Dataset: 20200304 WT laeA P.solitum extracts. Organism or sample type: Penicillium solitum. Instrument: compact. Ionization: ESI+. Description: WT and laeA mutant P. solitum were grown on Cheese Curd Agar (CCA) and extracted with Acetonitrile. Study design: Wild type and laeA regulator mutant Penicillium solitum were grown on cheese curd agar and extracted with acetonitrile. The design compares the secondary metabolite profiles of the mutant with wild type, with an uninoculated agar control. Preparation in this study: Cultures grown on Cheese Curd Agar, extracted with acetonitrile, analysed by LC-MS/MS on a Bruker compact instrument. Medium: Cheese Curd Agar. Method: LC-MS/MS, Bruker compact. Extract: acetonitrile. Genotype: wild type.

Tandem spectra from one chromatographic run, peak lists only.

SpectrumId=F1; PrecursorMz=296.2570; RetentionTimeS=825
> peak 95.0862 369
> peak 102.0905 117
> peak 107.0824 155
> peak 109.0999 232
> peak 115.9657 96
> peak 116.1059 87
> peak 119.0836 93
> peak 183.1355 92
> peak 256.2664 999
> peak 257.2690 195

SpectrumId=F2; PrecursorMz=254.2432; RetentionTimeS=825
> peak 102.0929 515
> peak 115.9645 535
> peak 116.9699 999
> peak 118.9630 476
> peak 126.9663 527
> peak 135.9684 472
> peak 157.9758 450
> peak 158.9828 391
> peak 163.9871 441
> peak 166.9842 422

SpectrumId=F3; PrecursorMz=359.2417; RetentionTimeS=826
> peak 95.0868 999
> peak 109.0970 409
> peak 121.1014 378
> peak 197.0540 343
> peak 208.9931 395
> peak 221.0115 409
> peak 223.0140 527
> peak 238.0186 711
> peak 310.1656 427
> peak 313.2699 770

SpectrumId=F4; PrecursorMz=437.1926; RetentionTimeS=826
> peak 127.1121 78
> peak 142.0824 63
> peak 149.0234 116
> peak 165.0211 63
> peak 173.9834 71
> peak 193.0158 66
> peak 218.0192 60
> peak 435.2303 56
> peak 435.2742 63
> peak 437.1945 999

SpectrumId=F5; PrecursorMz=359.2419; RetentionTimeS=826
> peak 95.0878 688
> peak 164.9875 436
> peak 174.9892 405
> peak 208.9951 426
> peak 238.0248 381
> peak 310.1811 405
> peak 311.1666 384
> peak 313.2673 999
> peak 318.2378 369
> peak 320.2577 527

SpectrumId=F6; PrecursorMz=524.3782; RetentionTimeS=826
> peak 95.0860 212
> peak 109.0997 240
> peak 239.2349 999
> peak 240.1280 196
> peak 240.2385 243
> peak 313.2734 760
> peak 314.2728 245
> peak 359.2430 304
> peak 403.2116 186
> peak 479.2517 431

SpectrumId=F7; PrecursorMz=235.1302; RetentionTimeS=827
> peak 118.9663 651
> peak 126.9688 549
> peak 135.9639 600
> peak 145.9735 737
> peak 157.9749 617
> peak 158.9790 785
> peak 163.9862 999
> peak 164.9838 899
> peak 187.9985 549
> peak 190.0037 573

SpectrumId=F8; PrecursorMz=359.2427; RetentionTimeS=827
> peak 95.0867 999
> peak 109.1068 351
> peak 156.1335 292
> peak 203.0334 292
> peak 238.0209 501
> peak 310.1738 311
> peak 311.1750 292
> peak 313.2699 429
> peak 318.2425 471
> peak 328.1746 512

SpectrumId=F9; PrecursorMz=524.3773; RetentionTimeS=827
> peak 95.0861 413
> peak 239.2355 973
> peak 240.1293 291
> peak 313.2754 999
> peak 387.1981 282
> peak 402.2154 426
> peak 405.2136 462
> peak 461.2408 309
> peak 479.2546 629
> peak 481.2398 315

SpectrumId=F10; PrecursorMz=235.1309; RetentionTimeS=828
> peak 95.0888 513
> peak 109.1004 546
> peak 115.9675 568
> peak 116.9713 530
> peak 145.9751 597
> peak 158.9851 510
> peak 159.9699 479
> peak 163.9893 999
> peak 164.9857 571
> peak 190.0053 760

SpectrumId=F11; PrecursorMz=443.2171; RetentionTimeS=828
> peak 121.0627 405
> peak 167.1013 582
> peak 181.0815 828
> peak 183.0989 424
> peak 232.0563 417
> peak 301.1339 455
> peak 320.9261 449
> peak 329.1084 999
> peak 371.1807 398
> peak 441.2462 752

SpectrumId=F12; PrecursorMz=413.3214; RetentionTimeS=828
> peak 119.0885 108
> peak 184.0268 47
> peak 199.0309 44
> peak 226.0909 47
> peak 371.1909 59
> peak 372.1733 75
> peak 373.1940 47
> peak 390.2108 37
> peak 394.3955 47
> peak 413.3215 999

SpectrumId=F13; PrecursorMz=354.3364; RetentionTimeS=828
> peak 95.0858 999
> peak 97.0652 294
> peak 97.0993 626
> peak 109.1056 270
> peak 111.1193 238
> peak 112.1200 265
> peak 119.0871 429
> peak 121.0997 419
> peak 123.1144 262
> peak 135.1174 243

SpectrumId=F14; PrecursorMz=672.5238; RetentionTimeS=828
> peak 99.1197 201
> peak 117.0896 249
> peak 127.1151 237
> peak 133.0861 999
> peak 177.1207 350
> peak 264.2860 211
> peak 320.2578 352
> peak 376.3362 194
> peak 669.4412 284
> peak 670.4091 360

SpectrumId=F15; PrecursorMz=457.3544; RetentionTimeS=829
> peak 95.0809 44
> peak 149.0242 49
> peak 171.0068 30
> peak 176.0826 30
> peak 211.0657 31
> peak 235.1260 33
> peak 261.0758 30
> peak 318.0368 30
> peak 339.2099 30
> peak 457.3495 999

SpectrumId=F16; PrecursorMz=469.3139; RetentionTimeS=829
> peak 133.0809 77
> peak 189.9761 66
> peak 191.9812 69
> peak 194.0395 66
> peak 223.0612 66
> peak 226.0569 90
> peak 240.0826 108
> peak 301.1368 82
> peak 333.1728 64
> peak 469.3155 999

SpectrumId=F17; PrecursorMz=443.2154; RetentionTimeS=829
> peak 107.0103 158
> peak 181.0841 999
> peak 301.1386 274
> peak 329.0973 454
> peak 330.0996 386
> peak 331.1044 182
> peak 332.1165 185
> peak 377.1989 139
> peak 377.2207 150
> peak 441.2291 582

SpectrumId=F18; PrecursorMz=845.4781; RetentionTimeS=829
> peak 301.1385 169
> peak 302.1407 35
> peak 427.2443 999
> peak 428.2498 273
> peak 429.2540 36
> peak 441.2247 124
> peak 442.2281 35
> peak 443.2231 170
> peak 444.2222 42

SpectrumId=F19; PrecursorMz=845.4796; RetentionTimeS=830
> peak 301.1404 180
> peak 302.1511 29
> peak 427.2450 999
> peak 428.2504 282
> peak 429.2477 40
> peak 429.2727 32
> peak 441.2275 114
> peak 442.2364 39
> peak 443.2227 105
> peak 444.2364 24

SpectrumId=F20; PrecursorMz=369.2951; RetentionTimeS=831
> peak 95.0863 174
> peak 119.0915 106
> peak 127.1100 166
> peak 160.0218 113
> peak 161.1404 99
> peak 183.0447 101
> peak 252.2301 99
> peak 283.2895 134
> peak 324.3228 999
> peak 325.3279 150

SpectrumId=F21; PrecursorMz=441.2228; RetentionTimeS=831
> peak 149.0211 87
> peak 163.0734 335
> peak 181.0813 738
> peak 189.0162 186
> peak 301.1386 240
> peak 329.0958 999
> peak 329.1465 115
> peak 330.1106 167
> peak 331.1087 94
> peak 441.2243 858

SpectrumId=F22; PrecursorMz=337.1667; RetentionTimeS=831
> peak 130.9998 957
> peak 142.9982 701
> peak 153.0213 745
> peak 164.9952 671
> peak 169.0098 731
> peak 174.9904 999
> peak 184.9863 880
> peak 185.0083 792
> peak 189.0093 990
> peak 199.0017 766

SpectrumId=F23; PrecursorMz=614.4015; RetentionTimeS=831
> peak 238.0616 232
> peak 277.0890 168
> peak 278.0969 185
> peak 318.2422 845
> peak 320.2563 309
> peak 332.1389 248
> peak 333.1694 146
> peak 334.1612 999
> peak 335.1639 538
> peak 337.1704 155

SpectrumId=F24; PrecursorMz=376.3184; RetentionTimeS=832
> peak 189.0079 290
> peak 201.0109 225
> peak 223.0328 232
> peak 229.0745 221
> peak 239.0604 225
> peak 333.1422 570
> peak 334.1690 999
> peak 335.1746 422
> peak 352.1735 340
> peak 376.3188 429

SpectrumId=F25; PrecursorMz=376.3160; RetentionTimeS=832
> peak 170.9980 146
> peak 185.0068 169
> peak 189.0074 111
> peak 193.0620 117
> peak 237.0550 162
> peak 331.1348 124
> peak 333.1466 270
> peak 334.1652 999
> peak 335.1704 388
> peak 352.1761 195

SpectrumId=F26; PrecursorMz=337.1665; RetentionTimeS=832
> peak 131.0010 578
> peak 140.9909 806
> peak 152.9986 828
> peak 153.0188 899
> peak 176.9942 635
> peak 184.9848 574
> peak 185.0086 999
> peak 189.0055 927
> peak 198.9993 808
> peak 200.9931 567

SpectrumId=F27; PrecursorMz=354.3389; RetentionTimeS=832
> peak 95.0858 999
> peak 97.0672 198
> peak 97.1033 324
> peak 100.0753 296
> peak 105.0690 226
> peak 109.1024 476
> peak 111.0808 308
> peak 114.0866 177
> peak 133.1012 319
> peak 149.1381 182

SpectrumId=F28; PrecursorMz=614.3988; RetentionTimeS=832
> peak 239.0607 127
> peak 277.0837 161
> peak 278.0941 181
> peak 318.2399 881
> peak 319.2426 250
> peak 320.2561 198
> peak 332.1398 323
> peak 333.1411 118
> peak 334.1598 999
> peak 335.1639 301

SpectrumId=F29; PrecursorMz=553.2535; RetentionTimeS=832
> peak 137.1343 46
> peak 270.2751 151
> peak 419.1988 80
> peak 425.1671 41
> peak 488.0953 42
> peak 550.6205 402
> peak 551.3474 112
> peak 551.6263 534
> peak 551.6813 159
> peak 553.2526 999

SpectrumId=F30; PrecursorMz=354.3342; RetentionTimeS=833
> peak 95.0867 951
> peak 97.0758 150
> peak 97.1003 999
> peak 105.0720 156
> peak 107.0856 164
> peak 109.0992 553
> peak 111.1178 218
> peak 119.0834 195
> peak 133.1014 189
> peak 135.1143 291

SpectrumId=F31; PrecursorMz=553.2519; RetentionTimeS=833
> peak 135.1162 28
> peak 247.2502 28
> peak 282.2738 40
> peak 420.2601 31
> peak 522.2878 38
> peak 550.6356 407
> peak 551.4198 56
> peak 551.6270 345
> peak 551.7112 75
> peak 553.2532 999

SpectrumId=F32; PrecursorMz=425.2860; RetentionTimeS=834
> peak 119.0855 272
> peak 127.1120 631
> peak 167.1044 142
> peak 171.0043 305
> peak 189.0144 776
> peak 301.1410 999
> peak 302.1460 156
> peak 315.1202 383
> peak 316.1151 117
> peak 425.2893 591

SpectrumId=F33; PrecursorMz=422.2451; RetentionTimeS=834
> peak 119.0854 999
> peak 120.0885 194
> peak 127.1128 235
> peak 149.0213 82
> peak 150.0250 58
> peak 171.1348 80
> peak 181.0104 109
> peak 238.0594 53
> peak 304.1787 81
> peak 353.2086 89

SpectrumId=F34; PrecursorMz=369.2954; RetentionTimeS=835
> peak 101.0642 43
> peak 134.1160 34
> peak 185.0189 54
> peak 232.0330 36
> peak 242.0781 36
> peak 283.2602 53
> peak 324.3247 210
> peak 325.3189 47
> peak 327.1156 37
> peak 369.2980 999

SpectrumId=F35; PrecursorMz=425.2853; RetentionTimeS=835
> peak 119.0862 131
> peak 127.1107 465
> peak 167.1031 322
> peak 167.1257 74
> peak 171.0063 191
> peak 189.0150 829
> peak 301.1410 999
> peak 302.1320 70
> peak 315.1216 566
> peak 425.2847 729

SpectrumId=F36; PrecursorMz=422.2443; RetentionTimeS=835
> peak 119.0859 999
> peak 120.0872 180
> peak 127.1108 345
> peak 149.0234 314
> peak 152.0296 65
> peak 163.0755 75
> peak 181.0114 89
> peak 305.1113 79
> peak 335.1926 75
> peak 354.2062 82

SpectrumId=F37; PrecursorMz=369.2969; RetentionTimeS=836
> peak 163.0256 9
> peak 173.1387 9
> peak 233.0524 9
> peak 285.0045 9
> peak 324.3184 67
> peak 324.3508 25
> peak 325.3258 33
> peak 325.3838 11
> peak 339.1889 9
> peak 369.2963 999

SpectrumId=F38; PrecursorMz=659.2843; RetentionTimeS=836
> peak 219.1683 54
> peak 252.1935 57
> peak 318.2388 86
> peak 334.1544 72
> peak 337.1732 71
> peak 397.2232 55
> peak 511.0048 60
> peak 531.3057 69
> peak 657.4252 54
> peak 659.2874 999

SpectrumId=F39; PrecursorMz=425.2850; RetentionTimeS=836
> peak 127.1137 26
> peak 149.0239 73
> peak 167.1039 364
> peak 171.0080 58
> peak 189.0161 182
> peak 301.1399 195
> peak 315.1204 999
> peak 316.1232 114
> peak 317.1375 32
> peak 425.2826 49

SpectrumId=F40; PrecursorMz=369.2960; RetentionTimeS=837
> peak 95.0945 7
> peak 100.0838 7
> peak 155.0699 7
> peak 267.2772 6
> peak 283.2624 9
> peak 314.0686 6
> peak 324.3232 58
> peak 325.3256 17
> peak 339.2469 7
> peak 369.2985 999

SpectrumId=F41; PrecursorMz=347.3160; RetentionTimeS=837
> peak 132.0792 105
> peak 157.1025 37
> peak 159.1035 85
> peak 174.1280 999
> peak 174.1654 34
> peak 175.1329 239
> peak 176.1329 29
> peak 180.1350 32
> peak 244.8920 33
> peak 336.1764 40

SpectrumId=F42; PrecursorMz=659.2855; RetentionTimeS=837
> peak 251.1778 195
> peak 304.2590 195
> peak 334.1517 183
> peak 335.1583 209
> peak 353.1819 209
> peak 379.2773 530
> peak 380.2545 190
> peak 380.2840 207
> peak 456.1866 190
> peak 659.2873 999

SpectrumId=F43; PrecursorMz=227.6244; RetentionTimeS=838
> peak 95.0859 552
> peak 102.0901 662
> peak 115.9667 525
> peak 116.9793 748
> peak 117.9791 999
> peak 119.9757 513
> peak 126.9665 576
> peak 127.9734 740
> peak 128.9587 552
> peak 130.9658 521

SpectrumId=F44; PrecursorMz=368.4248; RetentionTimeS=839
> peak 109.1034 8
> peak 172.1141 8
> peak 182.9857 8
> peak 187.0303 7
> peak 207.0709 8
> peak 324.3269 64
> peak 325.3252 9
> peak 336.1847 10
> peak 354.2040 10
> peak 368.4245 999

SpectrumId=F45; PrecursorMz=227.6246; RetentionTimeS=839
> peak 102.0874 667
> peak 116.9690 999
> peak 117.9797 753
> peak 119.9722 964
> peak 126.9622 628
> peak 127.9723 601
> peak 128.9579 519
> peak 129.9680 659
> peak 145.9778 574
> peak 163.9403 523

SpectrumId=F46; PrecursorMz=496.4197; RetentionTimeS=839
> peak 97.1033 234
> peak 133.0830 488
> peak 167.0990 146
> peak 226.0601 203
> peak 315.1205 329
> peak 427.2343 652
> peak 428.2445 280
> peak 429.2521 236
> peak 494.3165 999
> peak 494.3567 559

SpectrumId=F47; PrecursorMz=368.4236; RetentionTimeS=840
> peak 95.0852 7
> peak 97.0990 11
> peak 131.0015 11
> peak 168.0275 7
> peak 283.2667 10
> peak 324.3308 30
> peak 325.3193 6
> peak 336.1911 7
> peak 337.1925 7
> peak 368.4254 999

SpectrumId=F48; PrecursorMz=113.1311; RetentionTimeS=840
> peak 94.9470 154
> peak 98.0065 778
> peak 98.9600 999
> peak 99.9498 131
> peak 100.9421 178
> peak 100.9577 607
> peak 101.9495 718
> peak 102.9562 171
> peak 103.9440 305
> peak 109.0093 158

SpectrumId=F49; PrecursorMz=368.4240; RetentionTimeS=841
> peak 95.0895 9
> peak 109.1016 14
> peak 118.9674 6
> peak 123.0615 7
> peak 178.0986 7
> peak 281.0673 6
> peak 324.3239 32
> peak 325.3274 13
> peak 326.2879 10
> peak 368.4253 999

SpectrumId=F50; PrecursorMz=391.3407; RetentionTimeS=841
> peak 95.0825 190
> peak 149.0209 999
> peak 199.0374 165
> peak 199.2315 135
> peak 207.0375 180
> peak 251.0418 228
> peak 281.0681 138
> peak 295.1016 170
> peak 348.2397 138
> peak 389.2875 198

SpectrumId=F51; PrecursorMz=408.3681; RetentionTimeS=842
> peak 115.9593 133
> peak 133.0853 535
> peak 149.0229 999
> peak 150.0269 381
> peak 153.0897 140
> peak 166.0060 178
> peak 168.0319 137
> peak 211.0423 135
> peak 373.3176 142
> peak 406.2733 786

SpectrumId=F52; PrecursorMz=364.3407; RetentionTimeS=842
> peak 95.0872 733
> peak 107.0680 617
> peak 149.0014 584
> peak 169.0289 606
> peak 189.0046 723
> peak 229.2052 638
> peak 325.3488 680
> peak 336.2082 659
> peak 338.2331 999
> peak 362.2477 584

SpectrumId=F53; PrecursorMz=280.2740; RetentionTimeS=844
> peak 95.0859 999
> peak 97.0655 679
> peak 97.1023 961
> peak 100.0756 767
> peak 107.0866 528
> peak 109.1010 432
> peak 111.0803 476
> peak 114.0923 283
> peak 121.1016 492
> peak 135.1170 234

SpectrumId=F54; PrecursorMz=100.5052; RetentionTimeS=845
> peak 94.9420 999
> peak 98.9654 524

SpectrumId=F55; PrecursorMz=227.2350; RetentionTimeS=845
> peak 96.9386 153
> peak 97.9658 136
> peak 100.9566 166
> peak 116.9709 999
> peak 117.9784 418
> peak 118.9700 418
> peak 126.9662 367
> peak 127.9736 340
> peak 128.9618 356
> peak 173.9876 153

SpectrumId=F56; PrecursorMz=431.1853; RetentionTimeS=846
> peak 108.0795 31
> peak 179.1252 35
> peak 189.0107 41
> peak 210.0903 34
> peak 311.2921 176
> peak 312.3010 53
> peak 317.1283 25
> peak 429.3202 999
> peak 429.4196 35
> peak 431.1821 24

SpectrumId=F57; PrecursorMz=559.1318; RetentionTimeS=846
> peak 95.0877 445
> peak 96.0866 335
> peak 97.1007 379
> peak 111.1150 417
> peak 263.2411 467
> peak 266.0994 412
> peak 305.0042 357
> peak 318.2551 379
> peak 557.3273 368
> peak 559.1281 999

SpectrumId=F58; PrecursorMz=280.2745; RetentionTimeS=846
> peak 95.0866 999
> peak 97.0656 574
> peak 97.1014 872
> peak 100.0754 492
> peak 107.0857 580
> peak 109.1020 410
> peak 111.0810 440
> peak 114.0904 460
> peak 121.1030 289
> peak 240.2685 235

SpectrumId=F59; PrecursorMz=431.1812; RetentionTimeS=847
> peak 189.0117 26
> peak 311.2937 185
> peak 429.3182 999

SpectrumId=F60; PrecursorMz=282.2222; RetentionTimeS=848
> peak 95.0862 517
> peak 97.0654 379
> peak 97.1013 578
> peak 100.0763 397
> peak 107.0858 348
> peak 111.0799 198
> peak 114.0907 220
> peak 121.1014 306
> peak 134.0967 999
> peak 282.2202 386

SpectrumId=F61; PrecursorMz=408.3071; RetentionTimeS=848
> peak 95.0854 170
> peak 108.0421 170
> peak 133.0923 196
> peak 141.9716 163
> peak 164.1020 194
> peak 206.1554 210
> peak 213.0408 177
> peak 250.1721 712
> peak 356.3064 156
> peak 406.2696 999

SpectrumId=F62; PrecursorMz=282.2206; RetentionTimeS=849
> peak 95.0861 811
> peak 97.0648 499
> peak 97.1009 795
> peak 100.0756 377
> peak 107.0853 429
> peak 109.1014 314
> peak 114.0926 286
> peak 121.0998 348
> peak 134.0964 999
> peak 282.2216 429

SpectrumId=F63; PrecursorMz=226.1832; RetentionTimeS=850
> peak 95.0860 177
> peak 96.9400 414
> peak 99.9688 244
> peak 114.9487 215
> peak 116.9714 999
> peak 117.9819 262
> peak 118.9677 297
> peak 126.9665 733
> peak 127.9763 292
> peak 131.0809 211

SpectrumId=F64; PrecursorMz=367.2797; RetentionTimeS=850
> peak 133.0866 116
> peak 133.9807 106
> peak 153.0171 114
> peak 184.8861 97
> peak 194.1104 102
> peak 238.8956 114
> peak 297.2729 102
> peak 324.3248 999
> peak 325.3247 296
> peak 367.2781 393

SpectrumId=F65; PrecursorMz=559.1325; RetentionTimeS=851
> peak 121.0637 24
> peak 133.0892 62
> peak 209.0352 26
> peak 223.0687 25
> peak 225.0671 80
> peak 226.0619 29
> peak 301.0544 30
> peak 357.0665 32
> peak 358.0854 23
> peak 559.1279 999

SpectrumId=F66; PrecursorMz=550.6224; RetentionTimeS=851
> peak 207.0311 49
> peak 223.0624 199
> peak 225.0458 47
> peak 266.9979 59
> peak 281.0497 53
> peak 285.0111 63
> peak 299.0583 107
> peak 355.0693 309
> peak 371.0982 31
> peak 550.6278 999

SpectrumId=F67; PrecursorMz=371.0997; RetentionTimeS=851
> peak 266.9972 999
> peak 267.9990 350
> peak 281.0544 610
> peak 285.0081 988
> peak 286.0150 315
> peak 299.0609 499
> peak 324.3268 481
> peak 368.4227 555
> peak 369.2969 375
> peak 369.4339 851

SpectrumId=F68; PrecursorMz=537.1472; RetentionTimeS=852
> peak 223.0641 469
> peak 224.0686 242
> peak 256.2611 260
> peak 266.9942 250
> peak 281.0447 174
> peak 285.0072 308
> peak 355.0716 999
> peak 355.1106 242
> peak 356.0703 327
> peak 357.0654 318

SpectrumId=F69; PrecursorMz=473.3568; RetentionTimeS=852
> peak 200.9503 77
> peak 213.9327 76
> peak 265.1335 66
> peak 305.9826 71
> peak 307.8315 66
> peak 318.1028 72
> peak 409.4991 78
> peak 432.2324 86
> peak 434.8096 71
> peak 471.3622 999

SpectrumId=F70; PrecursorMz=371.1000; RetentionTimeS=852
> peak 266.9970 817
> peak 267.9975 415
> peak 281.0522 678
> peak 285.0083 838
> peak 286.0127 409
> peak 299.0689 627
> peak 324.3325 517
> peak 368.4177 330
> peak 369.2933 472
> peak 369.4353 999

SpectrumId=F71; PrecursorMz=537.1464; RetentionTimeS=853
> peak 223.0650 796
> peak 225.0446 371
> peak 256.2633 552
> peak 266.9944 423
> peak 281.0561 389
> peak 283.2626 371
> peak 285.0085 371
> peak 311.2990 358
> peak 355.0672 999
> peak 356.0693 436

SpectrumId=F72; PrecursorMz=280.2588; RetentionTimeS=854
> peak 95.0856 999
> peak 97.0651 616
> peak 97.1018 989
> peak 100.0762 630
> peak 107.0851 423
> peak 109.1021 403
> peak 111.0795 476
> peak 114.0905 342
> peak 121.1035 423
> peak 128.1090 170

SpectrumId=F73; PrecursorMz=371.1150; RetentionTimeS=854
> peak 266.9971 468
> peak 283.2601 180
> peak 285.0128 156
> peak 299.0503 162
> peak 324.3256 539
> peak 324.3716 164
> peak 325.3280 319
> peak 368.4284 430
> peak 369.2958 455
> peak 369.4280 999

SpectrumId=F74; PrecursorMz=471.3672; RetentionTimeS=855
> peak 116.0548 43
> peak 132.9978 27
> peak 156.1134 34
> peak 277.2148 31
> peak 291.8853 32
> peak 300.2307 33
> peak 425.2289 30
> peak 469.3017 60
> peak 469.3496 58
> peak 471.3652 999

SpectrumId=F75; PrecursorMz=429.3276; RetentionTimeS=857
> peak 127.1123 281
> peak 139.1113 345
> peak 167.1088 264
> peak 189.0166 666
> peak 301.1413 532
> peak 302.1392 332
> peak 311.2959 999
> peak 315.1184 837
> peak 427.2554 300
> peak 427.3431 722

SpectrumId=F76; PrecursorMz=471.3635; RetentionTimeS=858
> peak 137.0588 24
> peak 184.8904 28
> peak 210.1087 28
> peak 260.1712 26
> peak 274.0166 24
> peak 277.2328 24
> peak 287.0190 24
> peak 336.0320 26
> peak 341.2058 28
> peak 471.3651 999

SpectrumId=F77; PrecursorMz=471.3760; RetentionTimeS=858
> peak 118.9632 999
> peak 121.0893 701
> peak 129.9872 721
> peak 134.1169 639
> peak 200.8726 577
> peak 228.2292 567
> peak 233.1908 649
> peak 277.2193 649
> peak 354.9239 577
> peak 469.3639 597

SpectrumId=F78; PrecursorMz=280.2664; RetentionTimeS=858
> peak 95.0862 999
> peak 97.0662 389
> peak 97.1013 834
> peak 100.0759 492
> peak 107.0851 428
> peak 109.1031 378
> peak 111.0804 375
> peak 114.0897 307
> peak 121.1009 446
> peak 135.1181 321

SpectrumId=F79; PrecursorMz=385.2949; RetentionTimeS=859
> peak 114.0977 29
> peak 116.0538 19
> peak 170.0096 33
> peak 174.0029 40
> peak 184.0242 34
> peak 214.1637 116
> peak 310.3089 28
> peak 337.2753 20
> peak 383.3104 32
> peak 385.2918 999

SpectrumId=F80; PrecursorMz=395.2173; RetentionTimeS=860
> peak 116.9753 386
> peak 126.9662 597
> peak 140.9946 314
> peak 170.9933 464
> peak 173.0100 410
> peak 174.9904 697
> peak 184.9846 999
> peak 187.0014 450
> peak 189.0038 613
> peak 199.0023 635

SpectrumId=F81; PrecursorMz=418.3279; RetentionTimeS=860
> peak 119.0890 525
> peak 120.0843 732
> peak 149.0259 533
> peak 195.0732 592
> peak 207.1433 562
> peak 211.0996 444
> peak 293.1473 562
> peak 302.2466 999
> peak 350.2358 636
> peak 418.3306 473

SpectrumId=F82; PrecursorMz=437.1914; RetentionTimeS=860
> peak 141.9569 92
> peak 158.9960 104
> peak 173.0084 102
> peak 174.9956 67
> peak 187.0228 104
> peak 189.0179 65
> peak 199.0048 87
> peak 313.1648 82
> peak 331.1759 91
> peak 437.1946 999

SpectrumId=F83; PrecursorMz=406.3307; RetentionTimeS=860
> peak 127.1098 306
> peak 142.0588 335
> peak 149.0250 999
> peak 150.0863 267
> peak 171.0661 229
> peak 206.1556 335
> peak 213.0970 242
> peak 250.1783 522
> peak 293.1292 612
> peak 323.1914 213

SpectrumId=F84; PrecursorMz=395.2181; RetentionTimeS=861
> peak 116.9769 595
> peak 158.9947 867
> peak 170.9954 526
> peak 173.0084 795
> peak 174.9854 778
> peak 177.0054 462
> peak 184.9843 999
> peak 185.0089 613
> peak 189.0080 981
> peak 198.9988 592

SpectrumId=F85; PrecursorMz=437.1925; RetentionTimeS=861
> peak 131.0019 81
> peak 141.9580 128
> peak 158.9923 88
> peak 173.0081 206
> peak 185.0127 93
> peak 187.0202 100
> peak 189.0045 128
> peak 198.9991 129
> peak 313.1845 82
> peak 437.1931 999

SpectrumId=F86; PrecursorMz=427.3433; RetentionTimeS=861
> peak 127.1110 115
> peak 167.1042 89
> peak 171.0022 50
> peak 189.0165 159
> peak 301.1437 137
> peak 311.2970 108
> peak 315.1215 201
> peak 316.1183 66
> peak 382.2285 49
> peak 427.3387 999

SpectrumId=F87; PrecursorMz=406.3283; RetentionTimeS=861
> peak 108.0451 141
> peak 134.1001 139
> peak 149.0233 335
> peak 164.1008 152
> peak 165.0164 999
> peak 221.1698 159
> peak 250.1723 367
> peak 266.1800 168
> peak 336.2599 154
> peak 390.2335 163

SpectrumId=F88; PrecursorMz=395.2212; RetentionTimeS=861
> peak 116.9733 611
> peak 158.9942 801
> peak 170.9943 401
> peak 173.0104 736
> peak 174.9897 999
> peak 184.9849 672
> peak 185.0103 519
> peak 187.0010 443
> peak 189.0032 571
> peak 199.0009 503

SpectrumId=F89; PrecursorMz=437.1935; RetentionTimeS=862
> peak 158.9932 153
> peak 170.9904 86
> peak 173.0086 237
> peak 174.9968 129
> peak 176.9957 87
> peak 185.0113 129
> peak 203.0210 94
> peak 303.1249 95
> peak 331.1765 107
> peak 437.1933 999

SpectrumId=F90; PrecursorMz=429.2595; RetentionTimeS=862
> peak 185.1142 73
> peak 203.1243 49
> peak 301.1412 140
> peak 302.1437 48
> peak 311.2951 44
> peak 315.1263 71
> peak 317.1319 49
> peak 427.2460 999
> peak 427.3385 683
> peak 429.2590 597

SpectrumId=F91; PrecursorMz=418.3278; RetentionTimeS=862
> peak 116.0619 723
> peak 120.0853 769
> peak 149.9929 632
> peak 167.0715 655
> peak 196.9803 655
> peak 214.9872 735
> peak 259.1191 723
> peak 302.2436 999
> peak 347.6656 666
> peak 416.3289 723

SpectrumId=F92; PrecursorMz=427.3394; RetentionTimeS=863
> peak 121.1010 60
> peak 127.1101 75
> peak 167.1025 64
> peak 184.0302 83
> peak 189.0136 199
> peak 301.1494 173
> peak 311.2938 203
> peak 315.1194 172
> peak 315.1471 85
> peak 427.3372 999

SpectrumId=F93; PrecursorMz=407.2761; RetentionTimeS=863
> peak 142.0617 59
> peak 149.0245 199
> peak 150.0287 65
> peak 165.0179 999
> peak 166.0172 117
> peak 196.1057 46
> peak 293.1444 66
> peak 360.3180 69
> peak 405.2661 766
> peak 407.2820 83

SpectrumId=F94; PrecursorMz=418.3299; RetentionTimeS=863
> peak 119.0871 828
> peak 141.0343 558
> peak 149.0230 999
> peak 184.0235 513
> peak 185.9949 567
> peak 196.9798 513
> peak 274.2026 810
> peak 302.2407 675
> peak 351.2214 549
> peak 401.1805 684

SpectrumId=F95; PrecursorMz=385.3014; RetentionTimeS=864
> peak 116.0542 277
> peak 121.1034 246
> peak 170.0077 224
> peak 174.0183 252
> peak 201.9469 264
> peak 207.0333 190
> peak 214.1496 252
> peak 294.3279 261
> peak 383.3129 999
> peak 383.3489 369

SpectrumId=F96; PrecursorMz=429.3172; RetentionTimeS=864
> peak 167.1054 33
> peak 171.0063 36
> peak 189.0152 43
> peak 301.1389 51
> peak 311.2972 59
> peak 315.1209 70
> peak 317.1406 21
> peak 427.2592 71
> peak 427.3347 204
> peak 429.3202 999

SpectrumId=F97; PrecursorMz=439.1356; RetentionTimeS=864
> peak 97.9678 123
> peak 109.1089 123
> peak 127.1127 133
> peak 141.9623 200
> peak 159.9766 138
> peak 187.0022 140
> peak 188.0136 133
> peak 200.0040 141
> peak 437.1949 999
> peak 437.3274 147

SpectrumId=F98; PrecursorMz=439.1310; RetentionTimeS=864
> peak 97.9674 186
> peak 136.9551 119
> peak 140.0702 104
> peak 170.0302 114
> peak 174.0007 147
> peak 184.0271 121
> peak 184.9938 107
> peak 185.0151 99
> peak 188.0235 226
> peak 437.1936 999

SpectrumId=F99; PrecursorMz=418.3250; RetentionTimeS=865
> peak 149.0163 700
> peak 162.9986 672
> peak 172.0170 607
> peak 181.0557 579
> peak 189.0295 579
> peak 200.0423 737
> peak 293.1443 681
> peak 302.2436 999
> peak 303.2513 859
> peak 335.1883 616

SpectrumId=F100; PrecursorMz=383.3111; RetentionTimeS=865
> peak 97.0660 182
> peak 169.0111 244
> peak 183.9995 290
> peak 184.0260 278
> peak 184.9844 182
> peak 186.0141 182
> peak 198.0152 262
> peak 216.0989 200
> peak 228.0829 185
> peak 383.3090 999

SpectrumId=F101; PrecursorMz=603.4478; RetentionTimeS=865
> peak 172.1194 46
> peak 175.1293 44
> peak 219.0761 48
> peak 264.1280 44
> peak 306.2251 52
> peak 318.2389 67
> peak 320.2583 88
> peak 323.1918 52
> peak 427.1667 53
> peak 603.4445 999

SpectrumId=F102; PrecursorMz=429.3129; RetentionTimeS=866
> peak 167.1017 30
> peak 189.0154 36
> peak 189.0433 27
> peak 301.1423 35
> peak 311.2949 99
> peak 315.1170 82
> peak 316.1260 30
> peak 427.2456 38
> peak 427.3368 115
> peak 429.3186 999

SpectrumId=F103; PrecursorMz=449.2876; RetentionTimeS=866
> peak 145.1239 17
> peak 174.1255 13
> peak 195.9359 15
> peak 285.2989 13
> peak 302.2505 13
> peak 432.3451 13
> peak 435.3888 12
> peak 447.2605 19
> peak 447.3379 25
> peak 449.2883 999

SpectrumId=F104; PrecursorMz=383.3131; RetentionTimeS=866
> peak 159.0209 71
> peak 169.0069 73
> peak 170.0200 67
> peak 176.9824 139
> peak 183.0466 73
> peak 184.0234 96
> peak 187.0048 128
> peak 191.0001 70
> peak 198.0390 72
> peak 383.3130 999

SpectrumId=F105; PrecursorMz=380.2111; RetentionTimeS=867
> peak 130.9994 471
> peak 140.9933 342
> peak 170.9940 743
> peak 174.9909 579
> peak 181.0533 455
> peak 185.0077 999
> peak 187.0044 385
> peak 189.0045 845
> peak 199.0007 763
> peak 199.0244 680

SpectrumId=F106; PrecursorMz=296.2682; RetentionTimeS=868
> peak 95.0861 547
> peak 97.0652 265
> peak 107.0849 575
> peak 109.1015 245
> peak 111.0814 209
> peak 119.0807 220
> peak 121.1013 373
> peak 169.1231 258
> peak 256.2608 999
> peak 257.2625 195

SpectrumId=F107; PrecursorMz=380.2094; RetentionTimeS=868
> peak 142.9983 382
> peak 169.0108 378
> peak 170.9941 789
> peak 172.9888 379
> peak 174.9902 550
> peak 181.0525 431
> peak 185.0114 999
> peak 189.0060 670
> peak 199.0010 510
> peak 199.0272 701

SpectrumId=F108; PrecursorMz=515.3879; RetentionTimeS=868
> peak 256.2647 291
> peak 257.2671 363
> peak 258.2661 46
> peak 275.2733 41
> peak 283.2642 327
> peak 284.2696 211
> peak 311.2937 47
> peak 512.5026 47
> peak 513.5041 337
> peak 515.3950 999

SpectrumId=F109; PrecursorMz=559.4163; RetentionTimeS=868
> peak 95.0861 69
> peak 263.2633 56
> peak 276.2450 94
> peak 278.2359 142
> peak 282.2726 152
> peak 304.2604 254
> peak 306.2630 125
> peak 403.1085 55
> peak 557.3731 58
> peak 559.4201 999

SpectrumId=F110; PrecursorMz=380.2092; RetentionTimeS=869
> peak 130.9987 266
> peak 142.9966 277
> peak 170.9943 381
> peak 174.9913 486
> peak 184.9844 300
> peak 185.0108 999
> peak 187.0060 326
> peak 189.0040 379
> peak 199.0008 634
> peak 199.0196 349

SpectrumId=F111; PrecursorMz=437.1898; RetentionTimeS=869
> peak 125.1116 44
> peak 162.0269 48
> peak 169.0367 52
> peak 179.0853 48
> peak 186.0454 43
> peak 252.0966 39
> peak 274.0830 34
> peak 303.1252 109
> peak 435.3126 53
> peak 437.1915 999

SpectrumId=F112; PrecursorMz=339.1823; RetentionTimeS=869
> peak 95.0836 177
> peak 97.1007 337
> peak 135.1169 196
> peak 149.1282 153
> peak 195.1733 200
> peak 199.0271 174
> peak 296.1527 200
> peak 303.3052 259
> peak 321.3202 485
> peak 337.2530 999

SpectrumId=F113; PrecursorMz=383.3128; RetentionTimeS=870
> peak 132.9933 50
> peak 142.9912 39
> peak 171.0025 48
> peak 172.9876 77
> peak 173.0257 35
> peak 176.9851 63
> peak 187.0073 72
> peak 190.9994 94
> peak 200.9950 37
> peak 383.3129 999

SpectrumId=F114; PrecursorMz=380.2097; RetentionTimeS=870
> peak 130.9983 276
> peak 153.0188 308
> peak 170.9963 346
> peak 181.0494 280
> peak 184.9858 402
> peak 185.0090 999
> peak 187.0054 270
> peak 189.0068 438
> peak 198.9997 389
> peak 199.0250 585

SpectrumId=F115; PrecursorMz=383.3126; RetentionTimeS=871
> peak 170.9939 18
> peak 176.9871 26
> peak 185.0160 17
> peak 187.0045 66
> peak 189.0039 24
> peak 191.0005 38
> peak 197.0617 15
> peak 200.9978 28
> peak 201.0229 17
> peak 383.3130 999

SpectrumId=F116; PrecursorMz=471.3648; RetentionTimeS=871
> peak 116.0519 30
> peak 127.1263 32
> peak 133.0872 23
> peak 181.0730 28
> peak 186.9961 33
> peak 209.1329 25
> peak 262.1579 29
> peak 299.0654 24
> peak 469.3707 62
> peak 471.3661 999

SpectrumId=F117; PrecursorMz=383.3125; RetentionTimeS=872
> peak 132.9921 13
> peak 144.9938 12
> peak 159.0063 13
> peak 168.9993 11
> peak 171.0099 15
> peak 172.9931 18
> peak 174.9892 10
> peak 185.0104 14
> peak 191.0003 12
> peak 383.3133 999

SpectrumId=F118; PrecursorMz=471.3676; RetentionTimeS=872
> peak 138.0964 38
> peak 189.1149 38
> peak 213.0551 38
> peak 224.1230 38
> peak 257.0974 45
> peak 328.1090 38
> peak 330.2695 56
> peak 331.1075 55
> peak 469.3466 38
> peak 471.3663 999
